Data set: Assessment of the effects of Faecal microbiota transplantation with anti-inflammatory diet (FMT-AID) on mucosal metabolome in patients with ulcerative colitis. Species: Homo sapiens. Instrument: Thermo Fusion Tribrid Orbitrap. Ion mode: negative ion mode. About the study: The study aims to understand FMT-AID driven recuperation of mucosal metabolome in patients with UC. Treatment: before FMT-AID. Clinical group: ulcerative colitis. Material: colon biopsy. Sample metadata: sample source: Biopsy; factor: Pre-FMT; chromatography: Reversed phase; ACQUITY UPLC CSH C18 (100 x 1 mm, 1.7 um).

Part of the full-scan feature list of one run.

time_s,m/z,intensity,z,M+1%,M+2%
287,232.9319,6.9e3,-,-,-
289,449.5882,1.7e4,-,-,-
289,185.0431,1.5e4,-,-,-
289,394.0716,1.3e4,-,-,-
289,531.3151,1.2e4,-,-,-
289,588.0754,8.6e3,-,-,-
289,160.9764,6.8e3,-,-,-
289,165.0192,6.3e3,-,-,-
291,431.0993,7.1e4,-,-,-
291,368.1693,3.0e4,-,-,-
291,300.1818,2.6e4,-,-,-
291,374.1571,1.8e4,-,-,-
291,154.0509,1.4e4,-,-,-
292,259.1301,5.7e4,-,-,-
292,513.3409,2.2e4,-,-,-
292,227.1038,1.3e4,-,-,-
292,174.9604,8.3e3,-,-,-
292,198.0408,7.3e3,-,-,-
292,164.8954,6.4e3,-,-,-
292,173.0089,6.4e3,-,-,-
292,135.9019,6.0e3,-,-,-
294,369.2146,5.7e4,-,-,-
294,245.1144,4.1e4,-,-,-
294,404.0156,4.0e4,-,-,-
294,146.9232,3.3e4,-,-,-
294,345.1782,2.9e4,-,-,-
294,387.0255,2.8e4,-,-,-
294,481.2405,2.1e4,-,-,-
294,360.1778,1.1e4,-,-,-
294,116.9306,1.1e4,-,-,-
294,155.0461,5.7e3,-,-,-
296,464.2503,3.5e4,-,-,-
296,277.1195,3.2e4,-,-,-
296,457.5858,1.9e4,2,46,-
296,454.2217,1.7e4,-,-,-
296,207.0875,1.5e4,-,-,-
296,357.0765,9.8e3,-,-,-
296,88.0402,9.1e3,-,-,-
296,112.9723,9.0e3,-,-,-
296,134.8648,6.9e3,-,-,-
298,286.0910,3.8e4,-,-,-
298,374.0779,1.8e4,-,-,-
298,369.8610,1.4e4,-,-,-
298,237.9078,9.4e3,-,-,-
298,254.9171,9.2e3,-,-,-
298,228.1242,8.4e3,-,-,-
298,264.0450,8.2e3,-,-,-
298,376.0666,8.0e3,-,-,-
298,279.8568,6.3e3,-,-,-
298,108.0453,6.1e3,-,-,-
298,111.0450,5.9e3,-,-,-
299,483.1736,4.4e4,-,-,-
299,477.1252,2.3e4,-,-,-
299,275.0887,2.3e4,-,-,-
299,286.9699,1.2e4,-,-,-
299,513.1953,1.1e4,-,-,-
299,550.0913,1.1e4,-,-,-
299,232.9446,1.0e4,-,-,-
299,252.9035,9.5e3,-,-,-
299,222.9502,8.1e3,-,-,-
301,178.9777,7.3e4,-,-,-
301,91.0128,4.9e4,-,-,-
301,254.9914,1.4e4,-,-,-
301,184.0615,1.4e4,-,-,-
301,489.1842,7.4e3,-,-,-
301,219.9312,7.3e3,-,-,-
301,273.0019,7.2e3,-,-,-
301,168.0665,7.1e3,-,-,-
301,433.8718,6.7e3,-,-,-
301,314.8740,6.4e3,-,-,-
303,371.9012,2.7e4,-,-,-
303,291.8838,1.5e4,-,-,-
303,316.5319,1.4e4,-,-,-
303,508.8765,1.3e4,-,-,-
303,438.0747,1.3e4,-,-,-
303,173.5396,1.1e4,-,-,-
303,178.0509,8.1e3,-,-,-
303,177.9030,7.4e3,-,-,-
303,368.8898,7.4e3,-,-,-
303,174.9810,6.6e3,-,-,-
305,335.8911,6.3e4,-,-,-
305,91.0131,4.2e4,-,-,-
305,430.2310,2.0e4,-,-,-
305,657.3219,1.4e4,-,-,-
305,218.9635,8.0e3,-,-,-
305,325.9012,7.9e3,-,-,-
305,100.0038,7.2e3,-,-,-
305,315.0852,7.1e3,-,-,-
305,424.8183,7.0e3,-,-,-
307,160.9354,4.2e4,-,-,-
307,161.0818,2.3e4,-,-,-
307,186.9295,1.8e4,-,-,-
307,437.8486,1.3e4,-,-,-
307,114.0559,1.1e4,-,-,-
307,258.0056,8.5e3,-,-,-
307,295.1277,8.2e3,-,-,-
307,385.8677,7.7e3,-,-,-
307,183.0663,7.5e3,-,-,-
307,330.8994,6.9e3,-,-,-
307,176.0352,6.2e3,-,-,-
